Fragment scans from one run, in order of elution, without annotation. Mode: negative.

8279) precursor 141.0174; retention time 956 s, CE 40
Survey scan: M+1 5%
> (59.0140,100)
> (99.6017,23)
> (129.9076,23)
> (114.1780,22)
> (56.2396,22)
> (58.7302,21)
> (84.5772,21)

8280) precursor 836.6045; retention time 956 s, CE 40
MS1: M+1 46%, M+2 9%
> (283.2657,100)
> (255.2340,95)
> (302.2946,86)
> (78.9594,80)
> (447.2921,31)
> (419.2578,26)
> (653.7532,24)
> (701.5145,23)
> (398.6985,21)
> (127.1365,20)

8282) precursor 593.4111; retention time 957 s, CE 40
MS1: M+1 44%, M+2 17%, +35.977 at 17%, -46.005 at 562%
> (302.3069,100)
> (114.1701,62)
> (302.2714,55)
> (376.0486,43)
> (158.6796,40)
> (222.4112,39)
> (130.4273,39)

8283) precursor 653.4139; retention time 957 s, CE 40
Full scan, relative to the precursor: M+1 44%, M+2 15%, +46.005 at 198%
> (409.1902,100)
> (302.2922,71)
> (653.4057,67)
> (270.2659,24)
> (93.0918,24)
> (649.6636,23)
> (271.0046,23)
> (80.9167,20)

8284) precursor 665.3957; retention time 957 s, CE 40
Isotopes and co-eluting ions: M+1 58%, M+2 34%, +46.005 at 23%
> (302.2762,100)
> (302.3172,68)
> (409.4415,39)
> (651.3792,38)
> (256.1105,37)
> (422.7863,37)
> (665.3991,36)

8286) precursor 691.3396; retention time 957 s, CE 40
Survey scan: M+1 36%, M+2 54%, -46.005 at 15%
> (144.9173,100)
> (116.9286,92)
> (272.7083,90)
> (175.0986,89)
> (260.2816,88)
> (126.8734,87)
> (51.0556,82)

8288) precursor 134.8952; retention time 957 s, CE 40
> (134.8950,100)
> (99.9260,5)
> (120.9778,1)
> (117.9197,1)

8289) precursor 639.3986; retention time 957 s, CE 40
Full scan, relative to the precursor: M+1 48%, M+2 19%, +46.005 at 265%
> (395.1756,100)
> (639.3986,31)
> (363.1496,29)
> (224.9724,5)
> (379.1449,5)
> (623.3687,3)
> (207.9693,3)

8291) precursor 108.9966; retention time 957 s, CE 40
> (76.9703,100)
> (108.9966,33)
> (94.9811,26)
> (90.9859,8)
> (60.9752,8)
> (80.9612,4)
> (101.1339,4)

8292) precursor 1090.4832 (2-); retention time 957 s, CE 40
> (1090.4830,100)
> (290.0893,77)
> (302.2863,40)
> (1890.8591,25)
> (1891.8610,25)
> (638.0978,16)
> (639.1036,13)
> (1892.8835,12)
> (405.0832,12)
> (245.8866,11)

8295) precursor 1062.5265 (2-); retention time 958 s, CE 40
> (302.2879,100)
> (290.0885,93)
> (916.4696,89)
> (917.4784,56)
> (1542.8187,49)
> (916.9738,45)
> (1543.8500,37)
> (573.1258,35)
> (552.8860,33)
> (818.3381,29)

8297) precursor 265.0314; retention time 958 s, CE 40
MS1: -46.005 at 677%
> (133.0094,100)
> (96.9601,25)
> (265.0315,23)
> (221.0232,18)
> (189.9308,16)
> (150.9911,13)
> (131.0145,13)
> (247.0207,12)
> (60.9139,12)
> (63.9367,12)

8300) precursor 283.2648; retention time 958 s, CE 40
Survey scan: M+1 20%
> (283.2650,100)
> (137.1835,1)

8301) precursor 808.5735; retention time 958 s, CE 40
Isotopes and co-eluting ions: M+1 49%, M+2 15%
> (255.2337,100)
> (78.9593,39)
> (673.4849,22)
> (419.2588,20)
> (125.0013,18)
> (302.2914,11)
> (152.9966,9)
> (721.4777,5)
> (647.4684,4)
> (281.2518,4)

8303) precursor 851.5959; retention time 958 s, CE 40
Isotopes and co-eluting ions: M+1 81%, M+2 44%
> (607.3713,100)
> (851.5999,62)
> (302.2855,60)
> (591.3365,27)
> (363.1487,25)
> (437.1709,23)
> (575.9880,14)
> (594.1070,14)
> (245.2960,13)

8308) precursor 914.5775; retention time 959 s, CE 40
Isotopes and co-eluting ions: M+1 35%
> (78.9594,100)
> (283.2630,75)
> (869.6087,52)
> (641.8627,46)
> (127.9994,44)
> (67.9609,44)
> (88.0600,40)

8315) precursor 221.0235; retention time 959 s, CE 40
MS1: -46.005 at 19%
> (221.0240,100)
> (89.0025,9)
> (101.1374,3)
> (177.1161,3)
> (91.8957,3)
> (195.1894,3)
> (177.0958,2)

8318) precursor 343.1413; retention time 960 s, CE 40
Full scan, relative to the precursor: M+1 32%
> (343.1421,100)
> (177.9029,54)
> (302.3141,47)
> (302.2732,47)
> (99.9265,34)
> (149.1225,23)
> (56.9745,19)
> (71.9142,19)

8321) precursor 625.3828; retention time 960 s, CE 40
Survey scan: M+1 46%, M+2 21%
> (381.1600,100)
> (363.1497,35)
> (625.3827,21)
> (365.1278,8)
> (210.9563,7)
> (609.3531,2)

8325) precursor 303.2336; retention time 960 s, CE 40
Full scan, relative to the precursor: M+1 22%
> (303.2335,100)
> (141.9530,9)

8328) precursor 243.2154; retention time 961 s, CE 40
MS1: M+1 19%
> (243.2160,100)
> (142.9252,32)
> (141.9289,12)
> (167.1455,9)
> (223.2588,8)
> (199.8508,8)

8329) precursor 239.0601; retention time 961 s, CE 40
> (223.0294,100)
> (59.0140,73)
> (195.6674,11)
> (218.6579,9)
> (81.9368,9)

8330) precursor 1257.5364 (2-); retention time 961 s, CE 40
> (1257.5210,100)
> (1249.0280,48)
> (290.0892,43)
> (1219.5118,29)
> (2512.3489,27)
> (1218.9923,26)
> (411.3479,25)
> (281.0959,24)

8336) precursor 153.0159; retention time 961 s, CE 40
> (133.0097,100)
> (153.0165,19)
> (78.9590,5)
> (134.0090,3)
> (104.1068,3)

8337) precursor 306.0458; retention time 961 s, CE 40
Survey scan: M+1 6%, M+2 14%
> (302.2786,100)
> (288.0370,60)
> (174.0249,48)
> (72.9492,31)
> (175.0199,27)
> (130.8924,26)
> (261.9539,26)
> (174.8775,25)

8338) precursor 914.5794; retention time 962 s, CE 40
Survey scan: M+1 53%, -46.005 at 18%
> (302.2790,100)
> (78.9595,56)
> (283.2662,52)
> (840.5399,48)
> (322.2730,38)
> (129.9014,35)
> (615.8153,34)
> (826.0267,32)
> (200.0546,28)

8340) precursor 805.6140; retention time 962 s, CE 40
> (302.2886,100)
> (78.9593,68)
> (85.0126,22)
> (787.8660,21)
> (771.8517,19)
> (130.9006,16)
> (93.1086,15)

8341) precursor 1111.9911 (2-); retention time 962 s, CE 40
> (1111.9983,100)
> (290.0899,36)
> (870.0146,27)
> (1308.0845,26)
> (1482.9644,25)
> (553.4252,21)
> (662.4555,20)
> (162.2786,18)

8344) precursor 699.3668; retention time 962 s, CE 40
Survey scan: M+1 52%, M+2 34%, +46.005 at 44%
> (699.3673,100)
> (302.2905,40)
> (395.1750,29)
> (281.2493,28)
> (455.1432,20)
> (423.1168,19)
> (255.2331,18)
> (639.3920,14)
> (436.9835,11)
> (455.2085,11)

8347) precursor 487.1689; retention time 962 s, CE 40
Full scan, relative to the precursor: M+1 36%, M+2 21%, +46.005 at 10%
> (487.1694,100)
> (242.9459,22)
> (473.1535,11)
> (455.1387,11)
> (284.9393,9)

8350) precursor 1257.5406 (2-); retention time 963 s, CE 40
> (1257.5281,100)
> (302.2962,83)
> (623.1929,52)
> (290.0886,48)
> (1249.5409,39)
> (314.0317,34)

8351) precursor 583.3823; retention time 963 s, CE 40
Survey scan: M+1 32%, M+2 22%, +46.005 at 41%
> (73.9657,100)
> (52.9946,90)
> (126.0762,87)
> (161.0646,86)

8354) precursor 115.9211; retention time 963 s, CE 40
> (115.9210,100)
> (99.9261,40)
> (100.9263,1)

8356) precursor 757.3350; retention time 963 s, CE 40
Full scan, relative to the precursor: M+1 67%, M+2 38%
> (115.9210,100)
> (130.9447,34)
> (302.3093,10)
> (78.9588,7)
> (684.0803,6)
> (402.1234,6)

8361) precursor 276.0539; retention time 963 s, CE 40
> (131.0143,100)
> (130.0176,59)
> (145.0302,48)
> (172.9527,36)
> (232.0484,35)
> (168.7886,32)
> (134.9476,32)
> (268.2276,30)
> (94.0768,27)

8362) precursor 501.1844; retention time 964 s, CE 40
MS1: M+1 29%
> (302.2841,100)
> (501.1839,73)
> (469.1589,23)
> (103.0875,20)
> (383.8406,20)
> (69.9956,19)
> (77.9825,17)
> (421.2361,17)

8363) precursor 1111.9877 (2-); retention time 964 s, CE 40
> (1111.9949,100)
> (290.0905,43)
> (331.4919,22)
> (385.5901,18)
> (369.0307,16)
> (176.0800,15)
> (172.1512,14)

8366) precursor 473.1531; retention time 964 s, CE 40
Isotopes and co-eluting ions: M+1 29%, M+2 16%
> (473.1537,100)
> (302.3029,38)
> (423.1176,23)
> (228.9297,22)
> (441.1255,9)
> (459.1342,8)
> (398.4335,8)
> (327.3771,8)
> (379.7910,7)
> (57.0414,6)

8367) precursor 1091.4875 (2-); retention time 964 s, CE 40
> (1091.4846,100)
> (290.0884,43)
> (1892.8618,12)
> (1891.8590,9)
> (1893.8695,9)
> (302.2998,9)
> (638.1049,8)
> (637.1061,6)
> (347.0078,6)
> (1544.8630,5)

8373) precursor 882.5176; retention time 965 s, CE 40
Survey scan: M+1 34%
> (78.9593,100)
> (152.9966,62)
> (283.2659,46)
> (302.3073,40)
> (795.4810,34)
> (437.2680,32)
> (302.2711,27)
> (101.1303,19)
> (476.2732,19)
> (246.0930,18)

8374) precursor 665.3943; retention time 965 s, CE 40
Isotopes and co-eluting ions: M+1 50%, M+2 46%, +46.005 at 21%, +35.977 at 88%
> (665.3881,100)
> (651.3772,65)
> (232.1978,59)
> (485.7679,55)
> (94.9926,47)
> (50.9671,47)
> (223.2547,44)

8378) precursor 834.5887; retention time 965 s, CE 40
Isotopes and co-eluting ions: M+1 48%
> (283.2652,100)
> (78.9593,96)
> (281.2493,59)
> (255.2338,58)
> (152.9963,55)
> (419.2572,53)
> (747.4961,39)
> (699.4993,30)
> (302.2895,14)
> (125.0011,14)

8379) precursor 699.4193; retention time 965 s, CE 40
> (281.2491,100)
> (255.2340,60)
> (455.1419,23)
> (78.9592,19)
> (395.1746,19)
> (423.1167,15)
> (302.3076,15)
> (639.4013,14)
> (284.9397,7)
> (448.9529,7)

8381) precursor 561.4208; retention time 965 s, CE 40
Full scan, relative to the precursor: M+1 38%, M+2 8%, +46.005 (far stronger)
> (561.4220,100)
> (302.2826,15)
> (147.8834,9)
> (109.8465,9)

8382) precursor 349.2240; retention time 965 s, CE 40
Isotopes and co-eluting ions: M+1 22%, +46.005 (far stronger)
> (349.2251,100)
> (302.2966,31)
> (317.1967,14)
> (173.0373,9)
> (274.0229,8)

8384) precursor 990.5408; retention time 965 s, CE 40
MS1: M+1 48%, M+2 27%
> (501.0948,100)
> (502.0934,99)
> (728.3101,27)
> (393.7147,22)
> (253.8656,21)
> (129.1272,21)
> (379.6755,20)
> (525.9114,19)
> (226.8429,18)

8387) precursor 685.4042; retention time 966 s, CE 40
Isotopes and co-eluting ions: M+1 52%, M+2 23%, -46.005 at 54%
> (381.1600,100)
> (625.3835,50)
> (363.1497,32)
> (365.1273,7)
> (210.9570,7)
> (441.1279,7)
> (423.1139,4)
> (270.9219,4)
> (381.1029,4)
> (381.2174,3)

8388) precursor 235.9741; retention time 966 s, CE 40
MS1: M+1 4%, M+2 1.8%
> (59.0141,100)
> (191.9849,7)
> (235.9747,4)
> (60.0174,3)
> (208.9520,2)

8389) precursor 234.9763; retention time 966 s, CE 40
> (59.0140,100)
> (207.9540,5)
> (148.9394,4)
> (234.9752,3)

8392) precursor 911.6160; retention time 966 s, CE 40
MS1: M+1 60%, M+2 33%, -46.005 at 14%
> (607.3685,100)
> (851.5941,91)
> (302.2858,76)
> (423.1138,41)
> (83.9323,33)
> (123.9140,31)

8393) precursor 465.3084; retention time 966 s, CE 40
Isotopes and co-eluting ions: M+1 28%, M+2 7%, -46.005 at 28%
> (59.0139,100)
> (302.2791,73)
> (337.1833,39)
> (149.1241,27)
> (453.8606,23)
> (392.4505,23)
> (227.7974,19)

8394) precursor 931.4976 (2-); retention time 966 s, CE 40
> (931.5037,100)
> (302.3112,27)
> (290.0886,21)
> (1572.8802,19)
> (302.2687,16)
> (186.5884,9)
> (458.5526,9)
> (701.4594,9)
> (351.4824,9)
> (520.3807,9)

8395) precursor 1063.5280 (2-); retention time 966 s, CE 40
> (290.0886,100)
> (1544.8502,65)
> (917.4747,54)
> (1545.8448,50)
> (917.9711,40)
> (729.2971,37)
> (837.3161,28)
> (1049.4907,25)
> (573.1304,24)
> (1394.1873,22)

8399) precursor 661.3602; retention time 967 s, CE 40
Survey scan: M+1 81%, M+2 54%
> (302.2878,100)
> (381.1557,31)
> (137.0124,26)
> (203.0409,24)
> (66.9465,24)
> (147.8120,22)

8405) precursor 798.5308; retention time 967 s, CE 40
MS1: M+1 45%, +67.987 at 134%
> (798.5257,100)
> (302.2758,92)
> (78.9591,71)
> (283.2659,61)
> (59.0142,55)
> (116.9296,43)
> (167.1083,41)
> (414.7139,35)

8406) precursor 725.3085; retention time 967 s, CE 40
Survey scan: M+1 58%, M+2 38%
> (725.3066,100)
> (302.2722,68)
> (116.9294,41)
> (302.3146,40)
> (222.9926,26)
> (385.2816,25)
> (149.9556,23)
> (190.1742,22)
> (84.9718,22)
> (70.0291,22)

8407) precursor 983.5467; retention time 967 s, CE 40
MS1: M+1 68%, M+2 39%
> (115.9211,100)
> (130.9447,25)
> (76.3212,9)
> (117.5659,7)

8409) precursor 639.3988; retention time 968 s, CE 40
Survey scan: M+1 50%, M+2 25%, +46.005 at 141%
> (395.1755,100)
> (363.1497,31)
> (639.3983,30)
> (379.1447,6)
> (224.9720,5)
> (381.1593,4)
> (623.3756,2)

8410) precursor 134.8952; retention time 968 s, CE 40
> (134.8951,100)
> (99.9262,6)
> (120.9779,2)
> (58.9623,1)
> (59.9551,1)

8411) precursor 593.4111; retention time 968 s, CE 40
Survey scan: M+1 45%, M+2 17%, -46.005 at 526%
> (302.3122,100)
> (302.2722,70)
> (278.1793,50)
> (115.1161,46)
> (300.0528,42)
> (121.0358,38)

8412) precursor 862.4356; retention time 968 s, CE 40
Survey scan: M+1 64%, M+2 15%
> (78.9592,100)
> (302.3086,60)
> (99.9257,43)
> (862.4229,40)
> (255.2350,35)
> (281.2493,34)
> (196.8954,33)
> (505.8617,21)
> (415.3711,19)
> (182.0863,17)

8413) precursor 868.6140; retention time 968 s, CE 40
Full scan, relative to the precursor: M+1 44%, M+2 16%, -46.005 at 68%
> (255.2345,100)
> (331.2626,86)
> (302.2918,80)
> (794.5684,60)
> (78.9595,54)
> (281.2491,51)
> (815.4896,28)
> (108.9969,24)
> (303.2361,22)
> (283.2679,20)

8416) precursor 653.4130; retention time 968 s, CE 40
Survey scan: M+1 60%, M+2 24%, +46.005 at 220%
> (409.1913,100)
> (302.2798,53)
> (653.4092,44)
> (156.0655,14)
> (186.1100,14)

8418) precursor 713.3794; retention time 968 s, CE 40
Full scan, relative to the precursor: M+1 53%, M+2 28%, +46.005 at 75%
> (713.3805,100)
> (87.0090,46)
> (324.9431,26)
> (361.9206,25)
> (513.7721,24)
> (168.0543,22)
> (99.8887,21)

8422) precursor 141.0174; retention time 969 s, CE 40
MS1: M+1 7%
> (59.0141,100)
> (101.1281,23)
> (59.0169,19)
> (120.1402,18)
> (108.0022,16)
> (113.1164,16)
> (102.1014,15)

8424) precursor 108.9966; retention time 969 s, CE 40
> (76.9704,100)
> (108.9967,33)
> (94.9810,27)
> (60.9751,8)
> (90.9859,7)

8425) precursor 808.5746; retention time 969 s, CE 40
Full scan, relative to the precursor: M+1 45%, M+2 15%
> (255.2333,100)
> (78.9591,64)
> (302.3081,52)
> (673.4791,20)
> (125.0014,19)
> (152.9964,18)
> (437.9736,16)
> (355.3217,16)
> (759.7742,14)
> (59.0471,12)

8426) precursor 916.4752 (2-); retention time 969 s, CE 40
> (916.4727,100)
> (290.0891,38)
> (1542.8468,20)
> (842.5595,15)
> (152.9967,13)
> (281.2511,13)
> (283.2636,12)
> (1543.8433,12)
> (255.2354,10)
> (302.3098,9)

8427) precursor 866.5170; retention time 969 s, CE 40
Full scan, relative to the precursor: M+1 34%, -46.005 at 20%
> (78.9593,100)
> (283.2654,92)
> (152.9965,64)
> (327.2314,46)
> (257.9516,38)
> (390.7208,36)
> (366.4108,30)
> (88.0611,30)
> (614.9290,27)
> (69.0418,25)

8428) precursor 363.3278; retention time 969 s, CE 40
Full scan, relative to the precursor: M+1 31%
> (363.3278,100)
> (302.2885,41)
> (331.2131,15)
> (321.1911,12)
> (221.8173,9)
> (133.1328,8)
> (71.9937,8)
> (203.1052,7)
> (123.0889,7)
> (51.9653,7)

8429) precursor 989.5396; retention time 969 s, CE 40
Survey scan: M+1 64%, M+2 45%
> (501.0948,100)
> (727.3026,23)
> (745.3135,22)
> (163.9888,8)
> (140.0491,7)
> (130.9437,6)

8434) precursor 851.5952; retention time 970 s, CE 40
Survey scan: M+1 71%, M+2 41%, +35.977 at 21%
> (607.3725,100)
> (851.5968,55)
> (363.1508,26)
> (437.1667,20)
> (591.3414,16)
> (302.3105,14)
> (302.2693,10)
> (129.9035,6)
> (367.1428,6)
> (149.1229,5)

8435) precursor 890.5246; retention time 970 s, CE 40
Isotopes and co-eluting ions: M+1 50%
> (115.9210,100)
> (130.9445,44)
> (302.2992,11)
> (100.9340,4)
> (128.9665,3)
> (663.2242,3)
> (561.0966,3)
> (193.7811,3)
> (449.1130,2)
> (295.6817,2)

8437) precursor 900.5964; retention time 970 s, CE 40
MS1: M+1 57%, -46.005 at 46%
> (141.0173,100)
> (302.2922,52)
> (360.8416,12)
> (96.0457,11)

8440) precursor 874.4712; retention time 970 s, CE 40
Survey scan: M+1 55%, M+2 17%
> (78.9593,100)
> (196.8962,26)
> (874.4702,23)
> (530.2219,22)
> (141.9621,21)
> (856.4327,20)
> (269.7043,19)

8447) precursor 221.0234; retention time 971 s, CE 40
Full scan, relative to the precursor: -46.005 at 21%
> (221.0239,100)
> (89.0025,10)
> (203.0150,5)
> (104.9475,4)
> (74.0636,4)
> (127.0960,4)

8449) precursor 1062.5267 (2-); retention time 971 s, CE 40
> (290.0891,100)
> (916.9682,78)
> (917.4702,65)
> (574.1349,63)
> (916.4763,57)
> (1542.8450,53)
> (728.3077,53)
> (1543.8431,51)
> (573.1324,50)
> (302.2899,46)

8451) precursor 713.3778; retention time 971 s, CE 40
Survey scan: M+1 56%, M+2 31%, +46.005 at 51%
> (713.3767,100)
> (249.9774,25)
> (122.9306,21)
> (73.0711,21)

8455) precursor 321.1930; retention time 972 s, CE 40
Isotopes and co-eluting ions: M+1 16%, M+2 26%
> (321.1928,100)
> (303.1827,44)
> (76.9702,39)
> (302.2987,18)
> (94.9810,13)
> (150.9897,10)
> (305.1618,8)
> (247.9924,5)
> (297.8534,4)
> (211.1583,4)

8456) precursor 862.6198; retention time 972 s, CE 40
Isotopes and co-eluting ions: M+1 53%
> (281.2481,100)
> (78.9591,91)
> (283.2648,75)
> (302.2817,31)
> (447.2882,30)
> (643.6656,26)
> (125.0011,24)

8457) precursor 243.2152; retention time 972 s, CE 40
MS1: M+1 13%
> (243.2160,100)
> (227.1853,12)
> (81.0369,7)
> (142.9263,7)
> (145.9070,6)

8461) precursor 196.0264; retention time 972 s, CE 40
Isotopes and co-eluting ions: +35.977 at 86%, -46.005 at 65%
> (132.0130,100)
> (176.0194,62)
> (133.0100,60)
> (69.1023,30)

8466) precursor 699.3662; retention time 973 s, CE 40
> (281.2492,100)
> (255.2337,68)
> (699.3625,40)
> (455.1406,13)
> (78.9593,10)
> (395.1763,9)
> (423.1153,8)
> (639.3950,7)
> (122.9858,5)
> (281.2135,5)

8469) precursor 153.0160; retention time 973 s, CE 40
> (133.0096,100)
> (153.0164,22)
> (78.9593,9)
> (134.0096,4)
> (111.9075,3)

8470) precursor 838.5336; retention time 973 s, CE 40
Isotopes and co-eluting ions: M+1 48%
> (78.9594,100)
> (327.2333,77)
> (331.2655,69)
> (281.2508,64)
> (838.5397,55)
> (302.2756,48)
> (283.2661,48)
> (152.9970,45)
> (751.5258,35)
> (59.0141,31)

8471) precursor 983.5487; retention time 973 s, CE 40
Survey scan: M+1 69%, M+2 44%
> (115.9211,100)
> (130.9446,27)
> (302.3130,15)
> (302.2733,12)
> (967.9792,8)
> (687.1814,8)
> (489.3869,8)
> (186.1023,8)
> (409.9691,8)
> (239.0570,6)

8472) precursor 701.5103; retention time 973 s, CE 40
> (78.9593,100)
> (255.2332,87)
> (283.2642,84)
> (256.2378,52)
> (282.2524,51)
> (281.2501,49)
> (152.9970,34)
> (419.2566,34)
> (302.2986,29)
> (125.0005,19)

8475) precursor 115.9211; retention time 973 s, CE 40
> (115.9210,100)
> (99.9261,39)
> (100.9263,1)

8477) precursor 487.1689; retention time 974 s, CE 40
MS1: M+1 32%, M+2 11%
> (487.1682,100)
> (302.2743,17)
> (455.1412,16)
> (423.1136,16)
> (228.9293,15)
> (242.9464,14)
> (302.3145,13)
> (129.9037,10)
> (284.9408,10)
> (471.1324,9)

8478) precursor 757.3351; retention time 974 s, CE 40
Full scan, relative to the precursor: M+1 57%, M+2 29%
> (115.9212,100)
> (130.9445,44)
> (302.3112,17)
> (302.2726,12)
> (220.1744,7)
> (394.0506,7)
> (161.2054,7)
> (155.0783,7)
> (57.0288,6)

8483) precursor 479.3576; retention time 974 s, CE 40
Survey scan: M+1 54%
> (479.3575,100)
> (302.2976,25)
> (351.2000,12)
> (337.1862,9)
> (133.0785,8)

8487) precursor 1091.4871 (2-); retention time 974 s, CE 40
> (1091.4852,100)
> (290.0890,46)
> (1892.9142,13)
> (1893.8639,11)
> (1891.8602,10)
> (302.3036,10)
> (347.0058,6)
> (637.1104,5)
> (1544.9004,5)
> (187.9552,5)

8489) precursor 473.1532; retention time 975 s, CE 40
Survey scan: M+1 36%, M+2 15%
> (473.1527,100)
> (228.9299,25)
> (302.3007,23)
> (423.1162,12)
> (441.1247,10)
> (270.9224,10)
> (455.1399,10)
> (459.1360,9)
> (172.9376,7)
> (303.2986,6)

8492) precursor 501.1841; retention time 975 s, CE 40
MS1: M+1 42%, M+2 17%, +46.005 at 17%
> (501.1832,100)
> (400.2357,25)
> (487.1630,24)
> (229.9529,23)
> (369.0764,21)

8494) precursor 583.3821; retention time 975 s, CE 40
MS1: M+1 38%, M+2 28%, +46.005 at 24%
> (302.2971,100)
> (257.8889,24)
> (155.8999,22)
> (478.7026,21)
> (71.0310,20)

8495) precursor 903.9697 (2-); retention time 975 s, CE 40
> (903.9714,100)
> (290.0887,26)
> (199.0176,20)
> (343.0637,20)
> (244.8963,19)

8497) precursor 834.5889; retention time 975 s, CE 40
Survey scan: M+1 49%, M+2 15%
> (283.2651,100)
> (78.9593,100)
> (281.2494,57)
> (152.9963,57)
> (255.2336,55)
> (419.2577,52)
> (747.4981,35)
> (699.4982,23)
> (125.0012,21)
> (437.2668,14)

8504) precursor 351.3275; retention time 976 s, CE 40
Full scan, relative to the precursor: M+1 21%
> (351.3279,100)
> (302.2901,21)
> (205.1289,5)
> (101.1292,5)
> (178.1638,5)
> (102.9105,4)

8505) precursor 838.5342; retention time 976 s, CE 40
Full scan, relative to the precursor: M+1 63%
> (281.2498,100)
> (283.2659,82)
> (78.9592,74)
> (327.2331,52)
> (751.5309,46)
> (152.9962,34)
> (838.5334,30)
> (59.0139,26)
> (419.2574,23)
> (331.2654,23)

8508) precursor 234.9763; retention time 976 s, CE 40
> (59.0140,100)
> (207.9526,5)
> (148.9395,4)
> (234.9757,3)
> (190.9866,2)

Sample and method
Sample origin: Mus musculus
Instrument: Thermo Q Exactive HF hybrid Orbitrap
This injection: strain: C57 (wild-type control for Shank3b); genotype: wild type; material: anterior cingulate cortex; treatment: WT; sample source: Anterior Cingulate Cortex; chromatography: Reversed phase; Thermo Hypersil GOLD aQ (100 x 2.1mm,1.9um)
Title: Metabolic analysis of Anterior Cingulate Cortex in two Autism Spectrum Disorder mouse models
